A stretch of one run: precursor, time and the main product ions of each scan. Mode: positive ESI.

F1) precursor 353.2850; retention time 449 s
90.052[4]
331.177[5]
331.311[5]
351.226[14]
351.288[100]
353.288[35]

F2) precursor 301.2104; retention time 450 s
81.049[3]
85.101[3]
86.102[3]
109.100[7]
110.103[5]
164.152[3]
188.032[3]
212.951[3]
221.135[5]
245.080[4]
257.243[6]
258.209[4]
258.250[35]
259.250[4]
276.253[4]
277.262[4]
278.265[3]
301.212[100]

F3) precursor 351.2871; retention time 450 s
82.077[5]
97.099[5]
140.146[7]
147.106[5]
166.088[7]
175.059[7]
184.077[11]
229.136[6]
234.179[12]
249.032[7]
263.051[6]
292.253[6]
295.070[8]
331.220[7]
336.304[5]
349.193[9]
349.311[10]
351.287[100]

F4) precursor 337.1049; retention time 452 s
111.117[5]
114.065[5]
186.877[5]
212.988[4]
220.806[7]
228.834[4]
243.099[4]
266.130[5]
303.304[4]
308.918[7]
309.316[4]
314.223[4]
317.256[5]
334.204[4]
335.149[5]
335.226[5]
337.104[100]

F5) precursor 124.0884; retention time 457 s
95.064[5]
116.972[4]
124.087[100]

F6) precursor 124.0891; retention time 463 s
80.335[8]
116.975[4]
124.089[100]

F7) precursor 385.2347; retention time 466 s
118.086[12]
159.114[10]
173.130[6]
193.049[8]
198.024[11]
204.908[6]
238.955[9]
251.111[11]
280.254[6]
293.259[10]
294.321[15]
310.258[7]
330.318[6]
331.840[9]
339.343[8]
342.073[8]
383.268[7]
385.239[100]

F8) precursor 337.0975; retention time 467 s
124.041[7]
138.132[6]
151.082[10]
153.002[5]
173.075[5]
201.050[7]
201.975[8]
208.947[7]
221.972[5]
228.882[6]
242.847[7]
278.704[5]
288.880[8]
292.185[9]
324.202[5]
335.232[6]
335.306[31]
337.102[100]

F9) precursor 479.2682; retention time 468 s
144.097[9]
153.066[7]
165.088[6]
200.954[5]
232.146[6]
237.215[6]
286.987[6]
299.228[8]
341.304[7]
349.122[8]
413.163[7]
433.117[7]
433.234[8]
456.221[6]
458.314[6]
462.325[6]
477.277[7]
479.264[100]

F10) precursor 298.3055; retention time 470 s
90.054[7]
114.100[9]
117.965[8]
201.939[5]
209.191[7]
210.984[7]
215.109[6]
242.246[6]
252.942[7]
254.214[8]
256.266[14]
256.839[7]
257.247[9]
279.233[6]
282.118[6]
295.068[8]
296.256[8]
298.309[100]

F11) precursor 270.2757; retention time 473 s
95.086[8]
97.101[8]
98.098[9]
135.008[15]
156.175[6]
206.159[5]
211.195[5]
228.119[5]
268.298[10]
270.275[100]

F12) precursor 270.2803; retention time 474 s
152.145[100]
200.951[55]
209.187[55]
212.208[83]
213.118[76]
268.143[79]

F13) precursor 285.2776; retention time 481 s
79.058[38]
80.948[43]
81.071[84]
85.103[51]
89.064[100]
103.077[44]
115.075[46]
127.134[46]
129.101[52]
145.105[49]
159.141[56]
201.178[43]
227.090[51]
233.215[32]
243.109[35]
265.237[41]
266.143[38]
281.898[37]

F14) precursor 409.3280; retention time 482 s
121.101[6]
123.054[8]
135.020[10]
137.096[10]
258.072[11]
310.060[6]
315.196[7]
317.355[6]
319.290[7]
367.322[40]
368.327[11]
381.220[7]
391.202[8]
398.156[9]
407.230[9]
407.270[8]
407.360[9]
409.331[100]

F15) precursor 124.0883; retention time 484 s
123.096[13]
123.718[4]
123.961[2]
124.088[100]
124.347[2]

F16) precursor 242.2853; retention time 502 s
113.061[41]
117.081[100]
184.891[63]

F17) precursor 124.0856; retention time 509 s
83.056[2]
84.048[3]
116.975[3]
119.959[3]
124.087[100]

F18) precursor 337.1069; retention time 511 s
90.980[47]
116.973[55]
169.031[53]
179.154[45]
230.859[43]
236.245[100]
240.992[35]
256.158[57]
260.970[49]
321.285[78]

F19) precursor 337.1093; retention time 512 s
85.103[61]
93.071[69]
123.039[100]
133.007[94]
150.101[64]
183.126[44]
184.898[69]
237.183[58]
237.222[86]
243.054[47]
267.266[53]
272.875[58]
290.849[53]
295.134[56]
296.985[67]
306.884[75]
318.989[64]

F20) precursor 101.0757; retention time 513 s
84.086[10]
93.062[11]
101.074[100]

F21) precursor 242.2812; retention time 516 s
85.104[5]
90.980[5]
99.118[9]
109.099[6]
163.145[11]
184.897[8]
194.199[9]
202.109[7]
242.285[100]

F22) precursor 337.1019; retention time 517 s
99.123[13]
115.114[10]
151.146[10]
169.031[7]
187.889[7]
189.008[6]
240.030[7]
249.795[6]
256.130[6]
266.273[8]
271.091[6]
292.869[6]
335.204[9]
335.240[5]
337.102[100]

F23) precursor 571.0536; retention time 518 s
120.088[12]
215.148[15]
223.143[14]
230.877[12]
283.282[12]
284.802[16]
300.254[12]
300.294[33]
336.924[13]
363.848[12]
398.253[15]
543.198[12]
551.493[13]
554.012[13]
568.415[12]
568.564[65]
569.540[15]
571.057[100]

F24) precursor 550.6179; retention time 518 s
80.948[57]
135.005[30]
137.133[26]
158.963[30]
179.071[28]
213.014[24]
216.916[28]
277.191[22]
282.280[29]
298.349[100]
299.354[24]
303.902[23]
323.243[26]
375.007[26]
400.703[23]
459.658[24]
537.492[37]
548.551[25]

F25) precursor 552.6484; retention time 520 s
90.981[4]
184.886[8]
186.126[5]
217.081[7]
246.979[5]
298.347[8]
299.350[6]
405.667[5]
420.798[5]
438.360[4]
550.467[5]
550.626[100]
552.643[8]

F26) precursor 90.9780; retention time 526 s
88.006[100]

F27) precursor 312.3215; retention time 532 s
84.082[6]
168.056[5]
226.947[7]
242.848[11]
252.052[5]
252.875[4]
270.279[4]
275.192[8]
281.307[5]
288.712[9]
296.321[5]
312.323[100]

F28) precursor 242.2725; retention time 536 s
103.008[30]
107.965[100]
174.099[37]
180.178[43]
184.887[67]
203.130[27]
235.937[43]

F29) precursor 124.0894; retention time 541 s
83.051[1]
96.081[1]
116.974[1]
124.087[100]

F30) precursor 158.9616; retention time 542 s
90.978[100]
117.931[9]
117.956[5]

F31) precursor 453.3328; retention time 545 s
82.068[11]
133.101[7]
184.134[8]
187.035[94]
188.035[20]
210.089[8]
216.030[7]
218.924[11]
227.184[9]
232.983[9]
284.815[9]
303.828[9]
350.811[8]
352.799[8]
353.141[8]
382.985[8]
411.039[8]
453.330[100]

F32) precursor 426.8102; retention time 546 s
90.979[48]
137.057[18]
149.098[18]
163.101[12]
164.118[16]
165.089[100]
166.090[12]
177.090[23]
191.106[12]
205.121[45]
205.161[18]
215.141[12]
233.151[11]
286.813[14]
303.229[21]
310.831[13]
411.364[18]
425.288[12]

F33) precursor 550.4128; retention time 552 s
116.995[27]
124.092[34]
157.098[36]
184.888[22]
196.092[26]
216.913[23]
218.913[26]
242.181[25]
258.165[31]
270.307[25]
275.180[23]
280.267[26]
284.804[31]
298.343[100]
299.345[29]
393.205[23]
505.676[25]
538.334[37]

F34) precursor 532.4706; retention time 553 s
90.979[20]
143.087[5]
147.011[5]
158.944[5]
158.962[7]
190.896[5]
193.089[6]
226.949[36]
236.237[4]
243.938[5]
254.243[5]
352.816[10]
362.922[5]
371.254[5]
507.759[5]
509.704[6]
530.337[9]
532.465[100]

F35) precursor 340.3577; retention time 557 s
83.088[7]
85.107[8]
99.046[7]
121.102[8]
125.130[6]
172.977[6]
202.039[5]
204.979[6]
237.105[6]
248.238[6]
338.111[7]
340.356[100]

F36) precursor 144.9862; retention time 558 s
121.967[100]
123.965[5]
131.962[12]

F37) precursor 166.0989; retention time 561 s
107.037[7]
124.088[61]
125.084[30]
126.057[5]
166.098[100]

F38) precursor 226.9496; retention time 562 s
90.978[100]
91.982[4]
140.995[8]
143.955[16]
158.963[50]
161.967[7]
163.964[5]
226.953[6]

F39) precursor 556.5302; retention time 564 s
80.951[12]
226.950[9]
252.267[16]
253.270[7]
256.269[12]
264.266[100]
265.271[27]
282.273[36]
300.291[17]
420.894[8]
518.491[19]
519.489[16]
520.518[9]
536.503[80]
537.511[16]
538.505[20]
539.529[14]
556.524[56]

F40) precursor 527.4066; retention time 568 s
162.907[12]
245.145[13]
250.220[11]
250.253[100]
251.253[19]
252.271[14]
264.271[19]
265.259[18]
268.259[24]
327.200[27]
327.218[30]
328.233[16]
469.366[10]
506.421[14]
506.496[68]
507.494[38]
508.442[11]
527.400[73]

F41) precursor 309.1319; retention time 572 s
80.950[6]
90.983[7]
123.038[7]
138.065[3]
140.975[3]
174.922[7]
193.122[4]
227.138[5]
236.168[6]
240.903[5]
242.845[4]
243.120[5]
262.863[5]
268.964[5]
270.278[5]
307.082[6]
307.152[13]
309.130[100]

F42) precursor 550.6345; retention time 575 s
216.923[2]
239.231[3]
298.345[11]
299.258[3]
299.350[4]
319.943[3]
327.224[3]
346.242[4]
378.963[2]
413.342[3]
482.997[2]
483.247[3]
500.165[2]
530.916[3]
532.527[3]
534.511[2]
548.496[9]
550.632[100]

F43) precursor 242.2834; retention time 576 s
85.103[5]
107.970[12]
113.135[6]
158.966[4]
199.099[5]
209.179[5]
242.281[100]

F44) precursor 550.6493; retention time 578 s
87.046[22]
119.015[25]
140.077[30]
157.108[25]
195.114[26]
216.919[41]
217.197[25]
218.103[21]
226.948[31]
273.184[28]
283.973[21]
298.345[100]
325.214[39]
358.150[21]
412.876[36]
413.222[21]
460.367[22]
549.007[23]

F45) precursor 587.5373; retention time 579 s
90.979[33]
140.066[15]
158.963[24]
216.921[72]
218.904[22]
226.872[16]
252.274[34]
264.269[100]
267.008[16]
282.279[20]
322.935[18]
352.803[23]
504.040[19]
570.529[51]
571.472[19]
571.530[22]
585.014[17]
585.506[28]

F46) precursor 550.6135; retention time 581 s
90.978[24]
123.120[31]
159.119[25]
169.082[28]
173.134[23]
193.148[29]
199.155[33]
216.919[100]
226.950[57]
243.944[46]
254.875[30]
270.974[27]
297.165[24]
298.346[86]
299.357[37]
312.351[23]
415.118[27]
548.504[91]

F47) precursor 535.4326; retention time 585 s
252.266[11]
264.268[100]
265.270[12]
282.277[19]
502.496[8]
520.511[49]
521.515[8]

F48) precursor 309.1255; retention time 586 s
90.981[54]
140.908[100]
151.149[31]
152.001[43]
243.019[44]
247.127[46]
268.998[48]
307.144[37]

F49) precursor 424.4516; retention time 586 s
82.945[10]
90.978[13]
163.160[9]
165.089[8]
222.939[11]
226.947[11]
256.268[12]
279.127[7]
295.144[7]
326.349[8]
358.148[7]
363.174[8]
369.160[7]
384.966[8]
422.174[9]
422.239[17]
422.469[8]
424.450[100]

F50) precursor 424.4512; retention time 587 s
90.977[20]
152.969[9]
175.073[7]
190.974[7]
218.858[8]
218.919[8]
253.147[6]
256.263[9]
263.078[8]
288.996[8]
290.958[6]
295.150[6]
353.848[6]
358.945[14]
422.224[16]
422.333[8]
422.370[7]
424.449[100]

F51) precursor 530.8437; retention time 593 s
90.979[22]
158.964[20]
189.054[5]
190.976[12]
226.949[100]
227.944[4]
228.960[5]
296.969[5]
310.929[5]
322.981[5]
323.972[6]
325.203[6]
334.893[4]
398.810[7]
416.090[6]

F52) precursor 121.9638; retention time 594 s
103.956[6]
121.966[100]

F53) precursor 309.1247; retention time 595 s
90.979[65]
106.953[86]
140.977[42]
147.114[100]
192.009[42]
237.889[51]
240.957[49]
247.134[51]
249.080[46]
265.918[37]
266.979[49]

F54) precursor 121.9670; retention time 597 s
96.486[4]
121.967[100]

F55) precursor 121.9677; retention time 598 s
121.822[8]
121.966[100]
122.072[22]
122.097[6]

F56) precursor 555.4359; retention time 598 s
82.941[5]
179.127[6]
226.950[9]
237.114[8]
250.255[6]
264.266[5]
273.179[13]
278.296[6]
279.290[9]
327.228[30]
328.234[10]
352.887[7]
551.632[7]
552.564[7]
552.632[21]
553.356[19]
553.637[10]
555.441[100]

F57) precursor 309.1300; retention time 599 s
90.980[93]
91.057[83]
140.071[72]
169.047[100]
170.033[76]
179.176[62]
226.952[100]
242.950[83]
249.038[97]
269.005[76]

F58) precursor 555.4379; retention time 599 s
90.977[4]
122.077[3]
148.931[4]
216.923[7]
272.170[3]
273.180[31]
274.179[5]
278.281[5]
327.226[52]
328.229[4]
353.800[3]
354.904[3]
430.903[3]
534.516[4]
552.639[6]
553.341[4]
553.854[5]
555.437[100]

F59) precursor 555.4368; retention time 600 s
226.947[2]
273.141[1]
273.178[16]
274.188[5]
282.273[1]
327.227[30]
328.230[3]
552.637[4]
553.638[1]
555.435[100]

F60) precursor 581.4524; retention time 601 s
175.994[6]
198.092[7]
226.952[8]
284.252[6]
291.115[8]
299.196[41]
300.188[7]
310.838[7]
327.226[48]
328.226[18]
463.019[6]
474.136[7]
534.996[8]
539.012[8]
560.535[7]
578.646[7]
579.345[8]
581.448[100]

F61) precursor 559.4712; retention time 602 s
90.978[45]
101.071[17]
190.020[21]
226.949[14]
264.273[15]
274.125[14]
274.182[17]
277.210[25]
319.228[20]
328.230[15]
336.747[17]
436.237[15]
474.664[27]
509.064[15]
515.314[20]
556.434[100]
557.438[65]
557.514[38]

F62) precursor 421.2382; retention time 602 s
146.978[11]
164.993[5]
179.068[6]
184.885[7]
214.990[5]
216.921[13]
216.970[5]
221.055[6]
249.119[6]
279.192[6]
284.820[8]
300.235[7]
352.000[5]
356.162[9]
376.930[7]
378.042[7]
419.240[11]
421.234[100]

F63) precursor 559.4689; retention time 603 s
90.978[54]
95.087[32]
109.094[29]
129.126[26]
153.157[29]
191.034[41]
225.014[30]
354.730[26]
369.213[24]
457.278[27]
515.333[26]
515.484[26]
534.604[40]
556.368[40]
556.439[50]
557.321[32]
557.496[98]
559.471[100]

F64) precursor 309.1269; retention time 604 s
90.983[67]
170.978[60]
252.125[52]
263.122[40]
263.962[44]
290.246[35]
307.144[77]
307.172[100]

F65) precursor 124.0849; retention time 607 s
83.063[4]
124.088[100]

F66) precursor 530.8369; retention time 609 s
90.978[19]
91.983[8]
136.006[5]
158.964[36]
226.951[100]
227.950[6]
227.972[5]
228.948[5]
233.033[5]
242.936[4]
277.240[5]
326.235[4]
361.111[4]
362.929[6]
489.430[6]
509.496[4]
528.301[6]
529.331[5]

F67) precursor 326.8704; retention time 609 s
90.979[100]
108.991[8]
158.963[29]
159.973[5]
190.906[6]
300.903[6]

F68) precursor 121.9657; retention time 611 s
120.965[4]
121.966[100]
122.060[7]
122.092[13]

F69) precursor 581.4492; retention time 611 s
90.978[10]
195.966[20]
226.947[17]
243.840[7]
243.943[7]
301.211[32]
315.346[7]
325.209[25]
340.179[7]
347.265[13]
413.114[8]
433.213[8]
447.027[9]
483.007[8]
578.481[13]
578.671[26]
579.671[18]
581.456[100]

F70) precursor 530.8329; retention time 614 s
90.977[11]
91.981[5]
158.961[17]
226.952[100]
362.923[5]

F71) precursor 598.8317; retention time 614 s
90.979[32]
120.989[5]
158.964[37]
200.947[6]
226.950[100]
237.109[9]
294.934[17]
325.899[5]
326.898[7]
347.362[6]
362.925[17]
391.957[6]
429.164[6]
430.920[6]
529.312[5]
556.414[5]
596.391[5]
596.876[5]

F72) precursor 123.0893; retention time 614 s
82.067[9]
83.063[12]
103.954[5]
107.058[6]
123.093[100]

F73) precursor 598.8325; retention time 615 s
90.977[23]
158.963[33]
159.044[8]
184.976[6]
198.998[8]
226.908[6]
226.951[100]
292.978[12]
294.937[6]
316.024[6]
362.920[42]
379.897[6]
392.938[7]
430.911[19]
463.960[10]
533.016[6]
557.072[6]
596.582[9]

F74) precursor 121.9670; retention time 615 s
80.944[4]
121.966[100]

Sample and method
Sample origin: Homo sapiens
Acquired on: impact
Preparation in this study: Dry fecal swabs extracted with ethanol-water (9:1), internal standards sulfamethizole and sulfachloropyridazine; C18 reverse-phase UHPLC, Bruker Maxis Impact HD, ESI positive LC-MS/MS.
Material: feces
Time: day 12
Clinical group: healthy
Extract: ethanol-water (9:1)
Method: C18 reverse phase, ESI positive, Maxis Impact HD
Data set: Malawi Legume Study
Keywords: Stool, metabolomics
Accession: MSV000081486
